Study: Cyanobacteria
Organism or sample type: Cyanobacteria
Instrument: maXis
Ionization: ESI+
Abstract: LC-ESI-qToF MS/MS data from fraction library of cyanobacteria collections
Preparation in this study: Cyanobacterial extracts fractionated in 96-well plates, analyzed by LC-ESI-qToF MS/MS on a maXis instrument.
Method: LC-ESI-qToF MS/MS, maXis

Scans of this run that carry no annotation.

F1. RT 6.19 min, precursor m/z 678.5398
{"masses": [226.9534, 263.1328, 605.7800, 178.9892, 197.0804, 455.2909, 364.9650, 291.2297, 431.1757, 247.2136], "heights": [100.0, 91.7, 80.0, 75.0, 73.3, 73.3, 71.7, 70.0, 70.0, 68.4]}

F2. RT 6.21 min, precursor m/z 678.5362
{"masses": [233.1108, 268.9661, 383.0806, 391.8675, 661.4494, 175.1228, 484.8180, 263.1166, 391.2059, 141.0699], "heights": [100.0, 100.0, 98.1, 98.1, 96.2, 94.4, 92.5, 90.6, 90.6, 88.7]}

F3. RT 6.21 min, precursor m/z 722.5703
{"masses": [291.1567, 288.9197, 677.0380, 565.5404, 404.6801, 649.4443, 714.5916, 248.2033, 655.8811, 226.9563], "heights": [100.0, 98.1, 94.4, 90.6, 88.7, 83.0, 81.1, 79.2, 79.2, 75.5]}

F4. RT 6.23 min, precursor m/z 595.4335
{"masses": [317.1139, 301.1350, 318.1151, 317.2049, 218.0741, 315.2024, 469.2481, 321.2469, 155.0643, 378.2693], "heights": [100.0, 37.9, 26.9, 21.6, 20.0, 16.1, 15.5, 15.0, 14.7, 14.7]}

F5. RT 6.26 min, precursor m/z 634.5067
{"masses": [618.4333, 278.0200, 309.1917, 617.4297, 218.1682, 512.7460, 313.1623, 216.9236, 284.1695, 301.1433], "heights": [100.0, 92.5, 89.5, 85.1, 82.1, 82.1, 80.6, 76.2, 71.7, 71.7]}

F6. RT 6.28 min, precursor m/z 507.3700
{"masses": [440.8871, 140.0834, 463.1547, 212.1169, 489.5707, 371.1576, 421.2079, 127.0415, 446.3111, 342.1442], "heights": [100.0, 94.0, 87.9, 84.8, 80.3, 71.2, 69.7, 68.2, 63.7, 62.1]}

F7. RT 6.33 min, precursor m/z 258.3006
{"masses": [256.2990, 256.2643, 179.9650, 197.9707, 189.1607, 143.1100, 187.0496, 246.9286, 145.1216, 109.1072], "heights": [100.0, 76.1, 61.3, 47.9, 43.7, 40.1, 38.0, 38.0, 36.6, 35.9]}

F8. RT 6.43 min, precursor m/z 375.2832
{"masses": [373.1950, 373.2423, 220.9251, 300.2323, 213.0600, 301.1390, 175.0254, 355.2664, 283.1071, 281.0013], "heights": [100.0, 57.0, 36.1, 36.1, 34.8, 33.6, 32.9, 32.3, 31.7, 28.5]}

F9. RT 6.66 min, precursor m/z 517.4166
{"masses": [158.9662, 276.2377, 312.8913, 507.5006, 401.1527, 222.1519, 288.9164, 441.0547, 469.8047, 481.3449], "heights": [100.0, 85.9, 82.8, 76.6, 71.9, 70.3, 70.3, 65.6, 64.1, 62.5]}

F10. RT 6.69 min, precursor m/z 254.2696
{"masses": [237.2199, 219.2075, 198.1875, 238.2210, 139.1077, 114.0892, 163.1485, 123.1158, 111.1149, 134.0146], "heights": [100.0, 71.4, 62.1, 53.2, 37.1, 31.9, 30.6, 29.4, 24.2, 24.2]}

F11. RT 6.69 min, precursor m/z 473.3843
{"masses": [403.2713, 383.9848, 405.2808, 272.0396, 422.8435, 266.8552, 283.2142, 276.2399, 404.2813, 289.2479], "heights": [100.0, 52.6, 51.7, 46.5, 44.7, 42.1, 41.2, 40.3, 39.5, 38.6]}

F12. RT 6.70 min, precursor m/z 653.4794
{"masses": [403.2730, 381.2876, 339.2395, 297.1935, 382.2897, 255.1508, 404.2768, 383.2968, 226.9502, 340.2365], "heights": [100.0, 49.0, 30.3, 27.7, 18.9, 17.0, 16.5, 14.0, 13.3, 10.4]}

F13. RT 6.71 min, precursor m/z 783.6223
{"masses": [403.2701, 404.2747, 405.2791, 783.6161, 317.2078, 401.2227, 693.8989, 716.1030, 290.9359, 506.3890], "heights": [100.0, 29.0, 6.5, 5.1, 4.1, 3.8, 3.6, 3.3, 3.1, 3.1]}

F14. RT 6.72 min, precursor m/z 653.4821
{"masses": [403.2698, 382.2910, 404.2735, 381.2866, 339.2521, 274.1082, 401.2361, 375.2516, 340.2389, 255.1395], "heights": [100.0, 44.1, 25.3, 21.9, 17.5, 11.7, 11.5, 11.3, 11.1, 10.9]}

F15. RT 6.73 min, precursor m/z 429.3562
{"masses": [226.9534, 381.2831, 427.1932, 320.9120, 323.2336, 185.0977, 242.1636, 111.1183, 306.8513, 424.9084], "heights": [100.0, 41.1, 36.3, 35.1, 33.3, 32.2, 32.2, 31.6, 31.6, 31.6]}

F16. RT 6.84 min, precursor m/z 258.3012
{"masses": [256.2622, 197.9753, 179.9619, 221.1827, 227.9466, 132.9361, 229.0658, 202.0451, 219.1010, 169.1978], "heights": [100.0, 37.6, 37.2, 24.8, 24.4, 22.2, 22.2, 21.4, 21.4, 20.9]}

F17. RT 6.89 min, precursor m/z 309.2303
{"masses": [307.1824, 307.1549, 245.1024, 307.2285, 111.1140, 221.1498, 288.9295, 155.0410, 163.1460, 153.0328], "heights": [100.0, 72.9, 52.0, 51.2, 47.3, 46.5, 45.7, 43.4, 42.6, 41.9]}

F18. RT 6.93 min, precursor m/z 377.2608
{"masses": [375.2457, 309.2029, 212.8882, 322.1569, 175.0434, 255.2058, 296.9097, 302.1348, 143.8869, 293.0916], "heights": [100.0, 78.2, 54.0, 51.7, 50.6, 49.4, 49.4, 49.4, 48.3, 48.3]}

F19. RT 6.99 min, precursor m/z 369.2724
{"masses": [277.1779, 214.9204, 259.0551, 285.1501, 298.1394, 95.0833, 313.2082, 89.8817, 173.0982, 337.9753], "heights": [100.0, 90.6, 80.0, 77.7, 71.8, 64.7, 63.5, 60.0, 58.9, 58.9]}

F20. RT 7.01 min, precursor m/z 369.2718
{"masses": [367.1462, 177.1591, 214.9137, 241.1058, 292.9250, 166.0645, 279.0828, 367.2570, 359.9102, 229.1260], "heights": [100.0, 64.4, 64.4, 64.4, 63.2, 62.1, 62.1, 62.1, 54.0, 52.9]}

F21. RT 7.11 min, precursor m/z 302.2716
{"masses": [300.3288, 249.9118, 239.1198, 105.0695, 241.0595, 147.1088, 240.9863, 123.1308, 135.1157, 232.9618], "heights": [100.0, 81.9, 67.5, 65.1, 63.9, 61.5, 61.5, 60.3, 60.3, 60.3]}

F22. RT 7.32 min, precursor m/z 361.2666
{"masses": [235.1287, 274.1893, 286.3087, 273.1802, 223.1333, 315.1927, 306.1800, 236.1311, 233.1495, 275.1909], "heights": [100.0, 66.8, 22.9, 15.4, 12.8, 12.8, 12.7, 12.5, 10.1, 9.6]}

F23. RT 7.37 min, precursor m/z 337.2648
{"masses": [263.1624, 194.1245, 319.2213, 149.0937, 110.0336, 222.1550, 235.1289, 121.0622, 237.1436, 139.1098], "heights": [100.0, 86.7, 38.4, 37.5, 29.1, 26.2, 25.7, 22.0, 20.6, 20.4]}

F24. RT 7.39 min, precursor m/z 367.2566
{"masses": [286.3017, 139.0368, 288.9128, 327.1912, 278.1262, 350.2798, 111.0826, 183.9838, 300.8878, 165.9697], "heights": [100.0, 83.6, 83.6, 83.6, 80.6, 79.1, 76.1, 73.2, 73.2, 71.7]}

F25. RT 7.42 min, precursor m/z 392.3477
{"masses": [221.1744, 374.3016, 250.1770, 222.1793, 220.1649, 178.1203, 236.1585, 251.1810, 290.2049, 136.0712], "heights": [100.0, 67.7, 65.0, 49.5, 43.1, 29.1, 23.8, 23.5, 23.5, 20.1]}

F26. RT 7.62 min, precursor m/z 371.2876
{"masses": [369.2643, 369.2338, 348.6576, 133.9600, 151.1186, 259.1574, 173.0692, 288.8620, 329.1752, 369.3065], "heights": [100.0, 72.7, 31.2, 30.7, 30.1, 29.5, 29.0, 29.0, 29.0, 29.0]}

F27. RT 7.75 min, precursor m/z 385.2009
{"masses": [258.1616, 205.1917, 300.2093, 247.1383, 341.2101, 255.2127, 267.2258, 250.1698, 173.0614, 205.1205], "heights": [100.0, 77.5, 70.8, 69.5, 69.5, 47.7, 44.4, 38.4, 37.1, 37.1]}

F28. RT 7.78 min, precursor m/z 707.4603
{"masses": [226.9471, 347.2591, 387.1695, 616.0504, 569.8884, 395.2566, 664.9075, 235.1266, 343.2568, 431.9109], "heights": [100.0, 46.0, 46.0, 33.1, 32.5, 30.7, 30.7, 28.8, 28.2, 28.2]}

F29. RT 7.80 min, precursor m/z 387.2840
{"masses": [258.1591, 299.1611, 217.1194, 385.1660, 275.1578, 369.2349, 300.1640, 218.1230, 259.1612, 221.1146], "heights": [100.0, 64.3, 52.0, 29.6, 17.0, 15.8, 14.2, 14.0, 13.5, 9.7]}

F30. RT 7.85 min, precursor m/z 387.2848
{"masses": [258.1587, 299.1607, 217.1195, 369.2375, 259.1630, 300.1645, 275.1607, 257.1492, 135.0785, 218.1225], "heights": [100.0, 84.3, 38.8, 14.1, 11.4, 11.4, 8.2, 6.7, 6.4, 6.3]}

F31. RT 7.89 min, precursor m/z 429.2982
{"masses": [427.2453, 364.2537, 226.9436, 363.2430, 427.2915, 385.2275, 187.9570, 213.0162, 235.1356, 426.3287], "heights": [100.0, 21.1, 18.8, 17.0, 13.8, 13.6, 11.3, 9.7, 9.7, 9.1]}

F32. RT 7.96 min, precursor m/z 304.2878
{"masses": [301.7603, 172.1017, 151.1087, 183.0589, 302.2604, 241.1983, 286.7213, 156.9075, 245.2238, 207.7567], "heights": [100.0, 97.1, 80.0, 72.8, 72.8, 71.5, 71.5, 68.6, 67.1, 65.7]}

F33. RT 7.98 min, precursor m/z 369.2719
{"masses": [325.2153, 320.2207, 367.2354, 183.1129, 180.0076, 329.2601, 214.9203, 261.1799, 367.2762, 218.1329], "heights": [100.0, 87.0, 77.9, 75.3, 74.0, 70.1, 68.8, 67.6, 67.6, 62.4]}

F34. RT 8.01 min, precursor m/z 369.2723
{"masses": [304.2596, 305.2628, 367.2401, 252.1095, 298.0946, 344.9626, 209.1362, 333.7334, 213.1791, 146.0486], "heights": [100.0, 69.4, 60.4, 50.5, 49.6, 47.8, 45.0, 44.2, 43.3, 42.3]}

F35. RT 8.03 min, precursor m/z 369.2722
{"masses": [304.2609, 367.2317, 350.2314, 366.2275, 200.1092, 310.2213, 349.7361, 144.8533, 208.1042, 349.2302], "heights": [100.0, 88.1, 31.9, 31.1, 26.4, 24.7, 23.8, 23.4, 23.4, 23.4]}

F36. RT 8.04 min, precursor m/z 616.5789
{"masses": [335.2550, 336.2563, 304.2599, 305.2686, 333.2382, 612.9090, 337.2610, 441.2466, 613.9183, 569.3280], "heights": [100.0, 24.9, 15.6, 4.8, 4.1, 3.6, 3.3, 3.1, 3.1, 2.8]}

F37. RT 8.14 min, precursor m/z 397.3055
{"masses": [347.2685, 395.2049, 245.1865, 109.1030, 382.3170, 145.0952, 190.0474, 305.9036, 301.2502, 308.9919], "heights": [100.0, 43.8, 43.1, 41.5, 39.2, 38.5, 38.5, 37.7, 36.2, 36.2]}

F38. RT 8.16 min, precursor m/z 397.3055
{"masses": [347.2720, 395.2478, 395.2028, 280.2580, 373.2919, 333.2421, 201.1265, 353.1980, 115.0716, 91.0570], "heights": [100.0, 90.8, 66.5, 49.3, 44.7, 40.2, 38.8, 38.8, 38.2, 37.5]}

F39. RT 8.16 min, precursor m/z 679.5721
{"masses": [351.2498, 207.0984, 352.2527, 152.0772, 205.1569, 354.2571, 221.1114, 397.2656, 181.0831, 353.2597], "heights": [100.0, 34.6, 21.8, 6.1, 5.0, 3.7, 3.3, 3.1, 2.9, 2.9]}

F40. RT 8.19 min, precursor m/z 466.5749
{"masses": [207.0982, 184.0295, 208.1009, 463.5355, 260.0294, 315.7425, 359.2646, 201.9883, 463.7731, 187.9760], "heights": [100.0, 61.9, 61.0, 52.2, 50.4, 46.0, 44.2, 43.4, 43.4, 42.5]}

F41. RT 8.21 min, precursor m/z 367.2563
{"masses": [320.2168, 365.1414, 337.2068, 365.2342, 365.2810, 338.3151, 350.3539, 361.2440, 119.0855, 277.6913], "heights": [100.0, 72.4, 62.4, 61.5, 59.6, 57.8, 56.9, 54.1, 52.3, 52.3]}

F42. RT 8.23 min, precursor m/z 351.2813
{"masses": [349.2707, 349.1816, 152.0798, 205.1539, 167.0667, 207.0984, 221.1113, 333.2376, 204.1472, 181.0777], "heights": [100.0, 22.4, 21.0, 17.5, 11.1, 8.7, 7.3, 4.7, 4.5, 3.9]}

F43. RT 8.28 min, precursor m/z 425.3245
{"masses": [301.1388, 302.1405, 349.2700, 351.2568, 313.1973, 288.9265, 423.2849, 239.9359], "heights": [100.0, 51.5, 51.5, 50.5, 46.9, 45.9, 32.6, 31.1]}

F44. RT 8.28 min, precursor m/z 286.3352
{"masses": [284.3005, 156.0289, 227.1780, 167.0431, 151.9736, 220.9290, 268.3019, 159.1192, 135.0463, 208.9778], "heights": [100.0, 89.5, 87.7, 86.0, 82.5, 80.7, 79.0, 77.2, 75.5, 73.7]}

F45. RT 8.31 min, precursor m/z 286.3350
{"masses": [268.2966, 150.1317, 268.1536, 283.3478, 243.2426, 284.2094, 284.2933, 197.1275, 268.2383, 284.2497], "heights": [100.0, 59.2, 57.1, 57.1, 56.1, 56.1, 54.1, 51.0, 50.0, 45.9]}

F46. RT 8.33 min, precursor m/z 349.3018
{"masses": [347.2510, 303.2314, 185.1329, 135.1203, 331.2510, 285.2172, 347.1785, 179.0343, 159.1192, 233.1608], "heights": [100.0, 89.0, 41.2, 39.8, 39.4, 36.3, 27.4, 27.0, 24.3, 24.3]}

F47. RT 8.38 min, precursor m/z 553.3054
{"masses": [419.1823, 551.3556, 345.8060, 362.0999, 550.2958, 271.2229, 281.8929, 237.9765, 270.0050, 244.1004], "heights": [100.0, 77.8, 76.4, 75.0, 72.2, 69.5, 68.1, 65.3, 65.3, 63.9]}

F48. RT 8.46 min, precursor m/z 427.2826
{"masses": [425.2863, 226.9504, 315.1205, 288.9174, 362.9316, 111.0846, 257.1013, 424.2970, 425.3439, 227.0849], "heights": [100.0, 12.6, 8.7, 7.2, 4.0, 3.9, 3.8, 3.8, 3.7, 3.7]}

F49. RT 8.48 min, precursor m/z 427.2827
{"masses": [425.2868, 226.9511, 288.9200, 315.1240, 285.1021, 289.9321, 220.9329, 349.2330, 425.3457, 261.0937], "heights": [100.0, 7.6, 6.3, 5.9, 4.6, 3.8, 3.2, 2.6, 2.6, 2.5]}

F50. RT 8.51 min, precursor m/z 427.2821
{"masses": [425.2892, 226.9501, 409.2693, 275.2365, 424.2886, 348.2533, 347.2488, 225.2088, 264.1702, 357.1447], "heights": [100.0, 13.0, 9.0, 8.5, 8.1, 8.0, 7.6, 7.5, 7.3, 6.5]}

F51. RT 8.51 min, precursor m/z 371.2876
{"masses": [369.2482, 368.3911, 177.1620, 147.0800, 141.0912, 291.2350, 309.1744, 158.9638, 342.6970, 189.0448], "heights": [100.0, 56.0, 54.0, 51.0, 48.0, 48.0, 48.0, 46.0, 46.0, 42.0]}

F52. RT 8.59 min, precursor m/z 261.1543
{"masses": [259.2834, 259.1162, 195.0045, 202.0370, 184.0247, 238.1487, 187.0663, 259.1381, 100.1203, 178.9814], "heights": [100.0, 97.7, 73.0, 69.4, 64.7, 61.2, 57.7, 53.0, 50.6, 50.6]}

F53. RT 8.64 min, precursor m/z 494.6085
{"masses": [226.9516, 327.1925, 413.3255, 259.8052, 276.1385, 288.9215, 437.2344, 460.2941, 451.3162, 314.1952], "heights": [100.0, 56.9, 40.7, 34.1, 34.1, 34.1, 34.1, 34.1, 32.9, 32.3]}

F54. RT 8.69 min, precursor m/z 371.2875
{"masses": [369.2370, 355.2665, 187.0933, 339.9502, 119.0922, 357.0656, 368.4337, 218.2653, 105.0678, 244.2062], "heights": [100.0, 37.0, 28.8, 28.3, 26.9, 24.7, 24.7, 23.8, 23.3, 23.3]}

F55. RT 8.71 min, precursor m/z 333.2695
{"masses": [267.2088], "heights": [100.0]}

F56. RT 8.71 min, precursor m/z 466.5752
{"masses": [243.9171, 265.1868, 389.3188, 334.2391, 351.1932, 463.5407, 330.9291, 333.2421, 214.2558, 432.2052], "heights": [100.0, 100.0, 91.1, 85.7, 75.0, 73.2, 71.4, 71.4, 69.6, 69.6]}

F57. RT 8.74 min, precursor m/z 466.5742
{"masses": [333.2456, 265.9556, 463.2482, 335.2297, 262.9296, 323.2626, 270.3225, 433.7502, 463.2968, 255.9002], "heights": [100.0, 94.3, 77.2, 75.7, 72.9, 72.9, 71.4, 70.0, 70.0, 64.3]}

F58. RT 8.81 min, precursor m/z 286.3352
{"masses": [284.2958, 284.3269, 220.9281, 268.3000, 252.2199, 247.1944, 245.1834, 265.9259, 146.1134, 128.0596], "heights": [100.0, 38.7, 24.2, 23.6, 16.9, 16.3, 16.0, 15.7, 14.8, 14.5]}

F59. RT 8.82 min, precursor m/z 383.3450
{"masses": [313.2031, 295.1938, 232.0937, 137.1358, 317.1721, 296.2075, 171.1423, 343.1313, 287.2406, 380.4281], "heights": [100.0, 56.9, 50.9, 43.1, 43.1, 40.5, 37.9, 37.1, 36.2, 34.5]}

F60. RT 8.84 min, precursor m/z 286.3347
{"masses": [284.2957, 258.2485, 145.1025, 180.0397, 213.1501, 263.9210, 284.1931, 222.0717, 235.8199, 140.1188], "heights": [100.0, 21.7, 21.3, 20.2, 17.7, 17.3, 17.3, 16.6, 16.6, 15.5]}

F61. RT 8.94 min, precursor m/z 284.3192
{"masses": [282.2762, 247.2449, 243.9106, 167.1476, 118.8447, 153.1314, 182.7791, 123.1180, 216.1299, 85.8929], "heights": [100.0, 84.8, 69.4, 67.1, 65.9, 62.4, 62.4, 61.2, 61.2, 60.0]}

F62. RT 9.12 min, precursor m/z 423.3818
{"masses": [288.9174, 217.1906, 204.1612, 217.1612, 381.1783, 395.9717, 231.1279, 259.2443, 421.3735, 192.0613], "heights": [100.0, 92.0, 60.9, 59.8, 58.6, 56.3, 54.0, 50.6, 50.6, 49.4]}

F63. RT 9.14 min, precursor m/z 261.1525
{"masses": [259.2801, 211.1572, 258.2790, 240.1676, 219.1371, 131.0005, 208.2509, 217.1378, 259.0818, 213.0515], "heights": [100.0, 83.5, 69.5, 53.9, 52.2, 50.4, 50.4, 49.6, 46.1, 45.2]}

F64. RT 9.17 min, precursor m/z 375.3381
{"masses": [207.1004, 249.1030, 251.1776, 373.2729, 105.0219, 322.2867, 373.1656, 219.1515, 226.9541, 260.8909], "heights": [100.0, 93.5, 55.4, 54.7, 41.0, 39.6, 39.6, 37.4, 36.7, 36.7]}

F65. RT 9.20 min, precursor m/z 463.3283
{"masses": [237.1469, 408.1711, 368.2041, 428.2303, 313.2190, 294.9421, 159.0994, 333.2541, 152.0745, 243.1687], "heights": [100.0, 88.5, 85.3, 85.3, 83.6, 78.7, 77.1, 77.1, 75.4, 72.1]}

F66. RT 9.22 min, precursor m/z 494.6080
{"masses": [226.9530, 288.9130, 349.2601, 478.7809, 248.1594, 392.2301, 335.2550, 129.0617, 422.8763, 455.3379], "heights": [100.0, 92.9, 74.7, 70.4, 67.6, 67.6, 64.8, 63.4, 63.4, 62.0]}

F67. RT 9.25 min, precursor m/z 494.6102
{"masses": [288.9253, 242.2832, 385.2249, 347.1802, 362.9204, 182.0534, 284.1594, 325.2691, 423.2813, 491.2456], "heights": [100.0, 81.2, 49.1, 45.3, 45.3, 43.4, 39.6, 39.6, 39.6, 39.6]}

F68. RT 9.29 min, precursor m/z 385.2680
{"masses": [383.2405, 151.1136, 187.1529, 367.3352, 228.1027, 205.1687, 310.3170, 383.2747, 383.3190, 287.1259], "heights": [100.0, 84.4, 80.6, 80.6, 74.1, 70.1, 70.1, 68.8, 65.0, 61.0]}

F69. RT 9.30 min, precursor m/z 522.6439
{"masses": [520.5935, 520.5585, 251.1590, 493.0155, 371.9552, 385.2371, 393.3615, 478.1489, 519.7317, 207.0974], "heights": [100.0, 97.3, 75.0, 73.6, 68.1, 66.7, 65.3, 63.9, 61.1, 58.3]}

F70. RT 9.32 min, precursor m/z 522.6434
{"masses": [520.5776, 226.9531, 520.3256, 363.2746, 384.2420, 503.2052, 271.3230, 227.0430, 351.1369, 409.7198], "heights": [100.0, 71.1, 54.6, 53.6, 53.6, 52.6, 51.5, 46.4, 46.4, 46.4]}

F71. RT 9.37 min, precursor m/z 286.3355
{"masses": [284.2921, 243.8793, 220.9308, 253.2227, 268.9917, 284.3337, 268.2983, 216.9350, 275.2326, 203.0901], "heights": [100.0, 26.7, 24.6, 17.0, 16.1, 14.6, 14.2, 13.9, 13.3, 12.7]}

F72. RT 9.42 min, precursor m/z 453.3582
{"masses": [451.3131, 385.2325, 415.2601, 411.8174, 410.9940, 313.9940, 450.2384, 431.8161, 442.2924, 450.3229], "heights": [100.0, 92.7, 67.4, 63.2, 62.1, 61.1, 56.8, 55.8, 53.7, 52.6]}

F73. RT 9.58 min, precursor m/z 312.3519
{"masses": [310.3299, 281.1246, 155.1055, 265.0180], "heights": [100.0, 91.8, 75.5, 75.5]}

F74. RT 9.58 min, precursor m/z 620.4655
{"masses": [352.9143, 226.9501, 197.0829, 533.3179, 188.0963, 568.3690, 611.7355, 485.9030, 567.2783, 618.4317], "heights": [100.0, 89.8, 79.7, 79.7, 77.9, 74.6, 74.6, 72.9, 72.9, 72.9]}

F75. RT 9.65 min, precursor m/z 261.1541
{"masses": [131.0476, 221.1473, 259.1576, 178.9811, 248.1217], "heights": [100.0, 85.2, 72.2, 68.5, 68.5]}

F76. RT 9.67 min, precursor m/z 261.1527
{"masses": [259.2806, 259.0769, 259.0360, 220.1069, 198.1379, 258.2795, 187.0607, 195.1072, 230.9827, 215.1773], "heights": [100.0, 78.6, 72.5, 63.3, 62.3, 61.2, 58.2, 58.2, 58.2, 55.1]}

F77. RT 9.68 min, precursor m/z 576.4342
{"masses": [232.1214, 574.4019, 262.9263, 313.1766, 565.3827, 574.3286, 573.9255, 177.0455, 341.6808, 246.8663], "heights": [100.0, 96.7, 80.7, 79.1, 79.1, 79.1, 77.4, 75.8, 75.8, 74.2]}

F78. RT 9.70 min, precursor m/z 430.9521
{"masses": [226.9514, 429.1733, 362.9220, 377.3170, 411.2845, 429.3209, 428.3019, 378.3289, 415.2523, 177.1724], "heights": [100.0, 22.5, 20.5, 20.3, 15.5, 15.0, 11.1, 10.6, 10.1, 9.7]}

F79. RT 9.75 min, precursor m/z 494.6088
{"masses": [226.9526, 362.9279, 492.5529, 167.0664, 288.9161, 207.0947, 288.9637, 184.8867, 140.1448, 241.0998], "heights": [100.0, 91.8, 91.8, 64.5, 62.8, 56.2, 51.2, 47.1, 45.5, 44.6]}

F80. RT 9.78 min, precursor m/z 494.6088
{"masses": [226.9493, 95.0871, 362.9271, 207.1063, 276.8068, 184.8704, 287.9597, 270.3091, 425.1752, 333.2536], "heights": [100.0, 28.7, 28.7, 28.1, 27.5, 26.3, 25.7, 25.2, 25.2, 24.6]}

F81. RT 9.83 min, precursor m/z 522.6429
{"masses": [520.5816, 320.8629, 270.3152, 184.8850, 502.9515, 519.8327, 133.0556, 117.0918, 481.2055, 497.3479], "heights": [100.0, 89.6, 71.9, 69.8, 62.5, 61.5, 60.4, 59.4, 56.2, 54.1]}

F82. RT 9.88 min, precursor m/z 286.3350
{"masses": [284.2939, 284.3339, 220.9355, 216.9205, 159.1478, 141.9457, 202.1696, 204.9779, 284.1996, 154.1329], "heights": [100.0, 78.2, 74.3, 69.3, 55.5, 52.5, 52.5, 51.5, 51.5, 46.6]}

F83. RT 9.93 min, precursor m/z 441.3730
{"masses": [439.3618, 439.2389, 226.9487, 306.8922, 438.2356, 371.1602, 266.9265, 410.2196, 230.0971, 121.0986], "heights": [100.0, 67.6, 54.9, 54.9, 54.9, 46.2, 33.5, 32.4, 31.2, 29.5]}

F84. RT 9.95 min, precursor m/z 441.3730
{"masses": [439.2349, 227.1906, 438.2383, 258.1275, 238.9106, 188.1077, 235.1259, 306.9009, 333.7632, 376.3528], "heights": [100.0, 98.7, 95.1, 61.0, 59.7, 58.5, 58.5, 58.5, 57.3, 57.3]}

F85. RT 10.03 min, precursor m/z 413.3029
{"masses": [410.4725, 411.4708, 411.3442, 353.2963, 395.3410, 301.1421, 411.7008, 371.1605, 369.0905, 194.1272], "heights": [100.0, 62.2, 27.7, 25.2, 20.4, 20.1, 18.6, 16.9, 16.4, 14.1]}

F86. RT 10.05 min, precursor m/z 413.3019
{"masses": [410.4759, 411.4753, 411.3045, 301.1382, 396.3365, 302.1437, 371.1698, 372.1733, 411.1641, 411.3764], "heights": [100.0, 93.0, 37.1, 35.4, 34.5, 33.2, 32.3, 29.7, 24.9, 24.9]}

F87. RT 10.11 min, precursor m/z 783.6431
{"masses": [393.2972, 413.2658, 394.2995, 414.2677, 301.1401, 395.3050, 281.1703, 226.9497, 306.8952, 158.9612], "heights": [100.0, 41.8, 36.2, 18.7, 9.7, 6.1, 3.0, 2.9, 2.9, 2.5]}

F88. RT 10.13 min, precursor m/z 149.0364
{"masses": [105.9526, 123.9650, 133.9593, 135.1060, 121.0280, 124.0735, 122.9896, 133.0740, 132.0772, 124.1444], "heights": [100.0, 95.2, 66.6, 57.1, 47.6, 41.7, 35.1, 32.1, 28.0, 26.2]}

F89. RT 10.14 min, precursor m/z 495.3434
{"masses": [226.9497, 414.2663, 413.2644, 294.9400, 415.2666, 492.5586, 381.1047, 188.9820, 362.1823, 362.9453], "heights": [100.0, 52.0, 34.3, 30.7, 26.4, 25.2, 22.0, 20.1, 17.7, 17.3]}

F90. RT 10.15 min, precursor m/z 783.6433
{"masses": [393.2975, 413.2645, 394.3006, 395.3032, 226.9484, 414.2722, 510.8557, 515.8926, 158.9610, 444.8582], "heights": [100.0, 41.6, 17.8, 13.4, 11.1, 9.5, 8.6, 6.7, 5.5, 5.5]}

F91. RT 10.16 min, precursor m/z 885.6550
{"masses": [495.2979, 494.5640, 496.3035, 495.5663, 413.2619, 414.2689, 226.9495, 497.3054, 362.9205, 430.9356], "heights": [100.0, 67.1, 43.1, 36.4, 33.4, 11.8, 11.0, 10.9, 8.5, 7.5]}

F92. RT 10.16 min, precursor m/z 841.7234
{"masses": [451.3739, 413.2659, 414.2662, 226.9518, 430.9131, 452.3766, 566.8928, 453.3705, 135.0024, 415.2793], "heights": [100.0, 83.5, 38.1, 28.9, 20.8, 17.1, 16.6, 15.5, 14.5, 11.1]}

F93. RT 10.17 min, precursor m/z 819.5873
{"masses": [429.2389, 430.2392, 413.2644, 431.2473, 301.1372, 226.9485, 454.2973, 451.4005, 158.9653, 433.3434], "heights": [100.0, 23.7, 17.2, 17.1, 16.0, 14.5, 13.1, 12.0, 11.3, 10.6]}

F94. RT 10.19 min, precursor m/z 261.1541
{"masses": [259.1063, 220.9225, 184.0271, 205.7823, 222.8940, 259.2152, 200.9519, 259.2697, 175.0096], "heights": [100.0, 78.4, 73.0, 67.6, 60.8, 58.1, 55.4, 51.4, 47.3]}

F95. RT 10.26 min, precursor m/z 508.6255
{"masses": [306.8887, 226.9531, 506.5747, 273.1409, 439.1476, 158.9627, 482.9888, 145.1028, 304.9654, 424.1466], "heights": [100.0, 79.5, 72.0, 66.6, 61.4, 56.8, 46.2, 43.9, 40.9, 40.2]}

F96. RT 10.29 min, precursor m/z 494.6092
{"masses": [226.9509, 455.3524, 288.9271, 492.5540, 362.9298, 471.7959, 294.9319, 270.3131, 427.3010, 438.7802], "heights": [100.0, 39.5, 33.2, 30.4, 23.8, 17.3, 16.9, 15.5, 12.8, 12.4]}

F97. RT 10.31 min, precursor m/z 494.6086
{"masses": [226.9496, 492.5465, 455.3488, 288.9199, 456.3493, 491.3671, 362.9239, 158.9640, 491.2841, 213.9964], "heights": [100.0, 43.5, 34.2, 22.3, 22.1, 19.1, 18.9, 16.4, 16.0, 14.9]}

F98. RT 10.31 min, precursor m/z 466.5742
{"masses": [427.2831, 214.2543, 329.2367, 463.2823, 464.3351, 227.0732, 242.2859, 365.4098, 400.1924, 368.2304], "heights": [100.0, 87.0, 72.5, 72.5, 71.1, 69.6, 69.6, 63.8, 63.8, 62.3]}

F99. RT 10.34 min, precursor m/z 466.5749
{"masses": [265.9565, 464.3112, 463.7693, 400.7938, 424.1909, 300.8636, 240.2661, 139.0748, 193.0941, 274.1444], "heights": [100.0, 98.2, 73.4, 59.6, 53.2, 51.4, 46.8, 45.9, 45.9, 45.9]}

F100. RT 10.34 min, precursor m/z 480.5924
{"masses": [123.1153, 349.1782, 305.2220, 346.7947, 452.0011, 478.2776, 243.2815, 357.2460, 415.2738, 478.3801], "heights": [100.0, 89.1, 87.3, 80.0, 76.4, 74.5, 72.7, 72.7, 72.7, 72.7]}
